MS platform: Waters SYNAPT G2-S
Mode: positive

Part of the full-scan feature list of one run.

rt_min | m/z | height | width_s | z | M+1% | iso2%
2.28 | 176.969 | 1.7e2 | 27 | - | - | -
2.28 | 190.990 | 1.6e2 | 9 | - | - | -
2.28 | 111.023 | 1.5e2 | 29 | - | - | -
2.28 | 318.051 | 1.4e2 | 41 | - | - | -
2.28 | 270.917 | 1.3e2 | 23 | - | - | -
2.28 | 250.959 | 1.2e2 | 9 | - | - | -
2.28 | 283.047 | 1.1e2 | 14 | - | - | -
2.28 | 296.844 | 9.9e1 | 15 | - | - | -
2.28 | 166.928 | 9.5e1 | 14 | - | - | -
2.28 | 135.941 | 9.0e1 | 7 | - | - | -
2.30 | 236.947 | 1.7e2 | 36 | - | - | -
2.30 | 229.893 | 1.3e2 | 14 | - | - | -
2.31 | 179.910 | 1.6e2 | 13 | - | - | -
2.31 | 189.988 | 1.3e2 | 32 | - | - | -
2.31 | 260.918 | 9.5e1 | 12 | - | - | -
2.33 | 223.063 | 2.8e2 | 6 | - | - | -
2.33 | 136.990 | 2.8e2 | 8 | - | - | -
2.33 | 282.051 | 2.0e2 | 16 | - | - | -
2.33 | 137.964 | 1.9e2 | 73 | - | - | -
2.33 | 297.082 | 1.8e2 | 23 | - | - | -
2.33 | 150.968 | 1.4e2 | 65 | - | - | -
2.33 | 212.939 | 1.4e2 | 18 | - | - | -
2.33 | 175.131 | 1.4e2 | 19 | - | - | -
2.33 | 119.086 | 1.1e2 | 16 | - | - | -
2.35 | 254.917 | 1.3e2 | 9 | - | - | -
2.35 | 183.912 | 1.2e2 | 6 | - | - | -
2.35 | 160.916 | 1.1e2 | 11 | - | - | -
2.35 | 190.923 | 9.3e1 | 8 | - | - | -
2.35 | 132.903 | 9.1e1 | 15 | - | - | -
2.35 | 210.951 | 8.8e1 | 14 | - | - | -
2.36 | 276.908 | 1.6e2 | 55 | - | - | -
2.36 | 190.963 | 1.5e2 | 14 | - | - | -
2.36 | 194.907 | 1.4e2 | 7 | - | - | -
2.36 | 215.931 | 1.4e2 | 17 | - | - | -
2.36 | 236.877 | 1.2e2 | 26 | - | - | -
2.36 | 301.142 | 1.2e2 | 17 | - | - | -
2.36 | 192.138 | 8.9e1 | 18 | - | - | -
2.39 | 154.942 | 2.3e2 | 5 | - | - | -
2.39 | 184.993 | 1.9e2 | 32 | - | - | -
2.39 | 136.953 | 1.8e2 | 11 | - | - | -
2.39 | 176.981 | 1.6e2 | 54 | - | - | -
2.39 | 230.931 | 1.4e2 | 18 | - | - | -
2.39 | 136.921 | 1.4e2 | 49 | - | - | -
2.39 | 140.979 | 1.3e2 | 19 | - | - | -
2.39 | 267.127 | 1.0e2 | 15 | - | - | -
2.39 | 226.922 | 9.0e1 | 9 | - | - | -
2.41 | 198.922 | 1.4e2 | 13 | - | - | -
2.41 | 169.924 | 1.2e2 | 27 | - | - | -
2.41 | 262.859 | 1.2e2 | 18 | - | - | -
2.41 | 230.867 | 1.1e2 | 9 | - | - | -
2.41 | 211.939 | 1.1e2 | 35 | - | - | -
2.41 | 149.917 | 1.0e2 | 12 | - | - | -
2.41 | 158.959 | 9.8e1 | 11 | - | - | -
2.41 | 144.995 | 9.4e1 | 11 | - | - | -
2.43 | 226.927 | 1.4e2 | 17 | - | - | -
2.43 | 158.976 | 1.2e2 | 13 | - | - | -
2.43 | 150.991 | 9.9e1 | 13 | - | - | -
2.43 | 139.050 | 9.5e1 | 12 | - | - | -
2.44 | 216.926 | 1.4e2 | 28 | - | - | -
2.44 | 248.941 | 1.3e2 | 39 | - | - | -
2.44 | 459.814 | 1.2e2 | 6 | - | - | -
2.44 | 233.184 | 1.2e2 | 13 | - | - | -
2.44 | 308.900 | 1.0e2 | 8 | - | - | -
2.44 | 298.878 | 9.9e1 | 6 | - | - | -
2.44 | 154.976 | 9.3e1 | 22 | - | - | -
2.46 | 414.269 | 1.8e2 | 124 | - | - | -
2.46 | 199.927 | 1.4e2 | 12 | - | - | -
2.46 | 192.980 | 1.3e2 | 30 | - | - | -
2.46 | 224.927 | 1.2e2 | 28 | - | - | -
2.46 | 186.889 | 1.2e2 | 8 | - | - | -
2.46 | 220.112 | 1.1e2 | 20 | - | - | -
2.46 | 296.844 | 1.1e2 | 9 | - | - | -
2.48 | 198.919 | 1.8e2 | 18 | - | - | -
2.48 | 185.911 | 1.6e2 | 4 | - | - | -
2.48 | 242.925 | 1.5e2 | 23 | - | - | -
2.48 | 298.883 | 1.3e2 | 9 | - | - | -
2.48 | 228.945 | 1.3e2 | 98 | - | - | -
2.48 | 194.940 | 1.2e2 | 14 | - | - | -
2.48 | 172.975 | 1.1e2 | 16 | - | - | -
2.48 | 175.952 | 9.5e1 | 14 | - | - | -
2.49 | 184.957 | 2.4e2 | 68 | - | - | -
2.49 | 188.924 | 2.2e2 | 38 | - | - | -
2.49 | 264.872 | 1.2e2 | 38 | - | - | -
2.49 | 193.941 | 1.2e2 | 11 | - | - | -
2.49 | 198.908 | 1.2e2 | 17 | - | - | -
2.49 | 258.864 | 1.1e2 | 24 | - | - | -
2.49 | 262.865 | 8.9e1 | 6 | - | - | -
2.49 | 156.889 | 8.8e1 | 13 | - | - | -
2.51 | 197.920 | 2.6e2 | 74 | - | - | -
2.51 | 286.893 | 1.7e2 | 7 | - | - | -
2.51 | 148.965 | 1.4e2 | 11 | - | - | -
2.51 | 162.969 | 1.2e2 | 25 | - | - | -
2.51 | 273.881 | 1.0e2 | 11 | - | - | -
2.51 | 256.883 | 1.0e2 | 10 | - | - | -
2.51 | 168.956 | 9.1e1 | 11 | - | - | -
2.51 | 250.896 | 9.1e1 | 13 | - | - | -
2.51 | 135.043 | 8.9e1 | 14 | - | - | -
2.54 | 190.943 | 1.9e2 | 25 | - | - | -
2.54 | 318.872 | 1.7e2 | 28 | - | - | -
2.54 | 191.085 | 1.5e2 | 18 | - | - | -
2.54 | 272.929 | 1.5e2 | 32 | - | - | -
2.54 | 248.893 | 1.2e2 | 5 | - | - | -
2.54 | 250.902 | 9.8e1 | 13 | - | - | -
2.54 | 156.077 | 9.5e1 | 25 | - | - | -
2.56 | 190.996 | 2.8e2 | 12 | - | - | -
2.56 | 274.880 | 1.6e2 | 49 | - | - | -
2.56 | 139.051 | 1.2e2 | 22 | - | - | -
2.56 | 430.241 | 1.2e2 | 18 | - | - | -
2.56 | 175.972 | 1.1e2 | 50 | - | - | -
2.56 | 250.920 | 1.0e2 | 28 | - | - | -
2.56 | 239.160 | 9.5e1 | 8 | - | - | -
2.57 | 171.978 | 1.1e2 | 17 | - | - | -
2.57 | 371.102 | 1.1e2 | 25 | - | - | -
2.57 | 142.965 | 9.6e1 | 18 | - | - | -
2.57 | 249.183 | 9.4e1 | 9 | - | - | -
2.57 | 236.878 | 8.9e1 | 20 | - | - | -
2.59 | 172.986 | 1.7e2 | 55 | - | - | -
2.59 | 309.203 | 1.5e2 | 99 | - | - | -
2.59 | 212.935 | 1.4e2 | 32 | - | - | -
2.59 | 192.912 | 1.3e2 | 24 | - | - | -
2.59 | 216.942 | 1.3e2 | 19 | - | - | -
2.59 | 288.925 | 1.3e2 | 15 | - | - | -
2.59 | 180.907 | 1.2e2 | 23 | - | - | -
2.59 | 290.889 | 1.0e2 | 28 | - | - | -
2.61 | 133.979 | 1.9e2 | 19 | - | - | -
2.61 | 154.983 | 1.6e2 | 31 | - | - | -
2.61 | 220.905 | 1.4e2 | 48 | - | - | -
2.61 | 278.835 | 9.0e1 | 11 | - | - | -
2.62 | 119.087 | 2.8e2 | 5 | - | - | -
2.62 | 355.069 | 2.5e2 | 6 | - | - | -
2.62 | 191.917 | 2.1e2 | 7 | - | - | -
2.62 | 134.974 | 2.0e2 | 3 | - | - | -
2.62 | 146.996 | 1.4e2 | 14 | - | - | -
2.62 | 121.065 | 1.1e2 | 19 | - | - | -
2.62 | 212.948 | 1.1e2 | 17 | - | - | -
2.62 | 218.941 | 8.8e1 | 18 | - | - | -
2.64 | 248.953 | 1.4e2 | 15 | - | - | -
2.64 | 174.934 | 1.2e2 | 10 | - | - | -
2.64 | 216.920 | 1.1e2 | 17 | - | - | -
2.64 | 209.942 | 1.1e2 | 20 | - | - | -
2.66 | 203.004 | 1.9e2 | 18 | - | - | -
2.66 | 166.946 | 1.4e2 | 55 | - | - | -
2.66 | 185.029 | 1.3e2 | 48 | - | - | -
2.66 | 189.938 | 1.3e2 | 7 | - | - | -
2.66 | 230.931 | 1.2e2 | 25 | - | - | -
2.66 | 247.902 | 1.2e2 | 37 | - | - | -
2.66 | 216.931 | 1.1e2 | 9 | - | - | -
2.66 | 240.926 | 1.1e2 | 9 | - | - | -
2.66 | 258.952 | 1.0e2 | 31 | - | - | -
2.66 | 229.235 | 1.0e2 | 14 | - | - | -
2.69 | 280.873 | 2.1e2 | 34 | - | - | -
2.69 | 203.906 | 1.1e2 | 13 | - | - | -
2.69 | 304.903 | 1.1e2 | 13 | - | - | -
2.69 | 140.980 | 9.8e1 | 24 | - | - | -
2.69 | 286.891 | 9.8e1 | 13 | - | - | -
2.69 | 245.907 | 9.6e1 | 13 | - | - | -
2.69 | 188.129 | 8.8e1 | 15 | - | - | -
2.70 | 245.865 | 1.4e2 | 77 | - | - | -
2.70 | 232.908 | 1.3e2 | 33 | - | - | -
2.70 | 246.886 | 1.3e2 | 18 | - | - | -
2.70 | 192.983 | 1.1e2 | 13 | - | - | -
2.70 | 195.913 | 1.1e2 | 9 | - | - | -
2.70 | 208.911 | 1.0e2 | 15 | - | - | -
2.70 | 302.901 | 9.0e1 | 12 | - | - | -
2.72 | 144.997 | 1.7e2 | 20 | - | - | -
2.72 | 155.155 | 1.4e2 | 24 | - | - | -
2.72 | 164.916 | 1.2e2 | 7 | - | - | -
2.72 | 191.106 | 1.1e2 | 8 | - | - | -
2.72 | 256.893 | 1.1e2 | 16 | - | - | -
2.72 | 240.122 | 1.0e2 | 10 | - | - | -
2.72 | 208.958 | 9.7e1 | 12 | - | - | -
2.72 | 184.884 | 9.3e1 | 10 | - | - | -
2.74 | 429.241 | 2.8e2 | 21 | - | - | -
2.74 | 250.916 | 1.2e2 | 11 | - | - | -
2.74 | 102.970 | 9.8e1 | 10 | - | - | -
2.74 | 178.921 | 9.3e1 | 9 | - | - | -
2.75 | 172.987 | 1.8e2 | 22 | - | - | -
2.75 | 198.913 | 1.8e2 | 13 | - | - | -
2.75 | 185.938 | 1.6e2 | 18 | - | - | -
2.75 | 190.966 | 1.5e2 | 15 | - | - | -
2.75 | 190.946 | 1.3e2 | 14 | - | - | -
2.75 | 258.900 | 1.2e2 | 20 | - | - | -
2.75 | 191.965 | 1.2e2 | 8 | - | - | -
2.77 | 210.951 | 1.8e2 | 9 | - | - | -
2.77 | 176.981 | 1.8e2 | 20 | - | - | -
2.77 | 186.892 | 1.2e2 | 16 | - | - | -
2.77 | 270.918 | 1.2e2 | 9 | - | - | -
2.77 | 316.866 | 1.1e2 | 11 | - | - | -
2.77 | 200.948 | 1.0e2 | 14 | - | - | -
2.79 | 198.920 | 3.1e2 | 11 | - | - | -
2.79 | 158.975 | 1.8e2 | 9 | - | - | -
2.79 | 140.951 | 9.8e1 | 13 | - | - | -
2.80 | 435.164 | 1.4e2 | 12 | - | - | -
2.80 | 212.935 | 1.2e2 | 53 | - | - | -
2.80 | 111.023 | 1.2e2 | 13 | - | - | -
2.80 | 172.942 | 1.1e2 | 25 | - | - | -
2.80 | 232.926 | 1.1e2 | 18 | - | - | -
2.83 | 111.011 | 3.2e2 | 58 | - | - | -
2.83 | 186.924 | 1.6e2 | 12 | - | - | -
2.83 | 192.912 | 1.2e2 | 8 | - | - | -
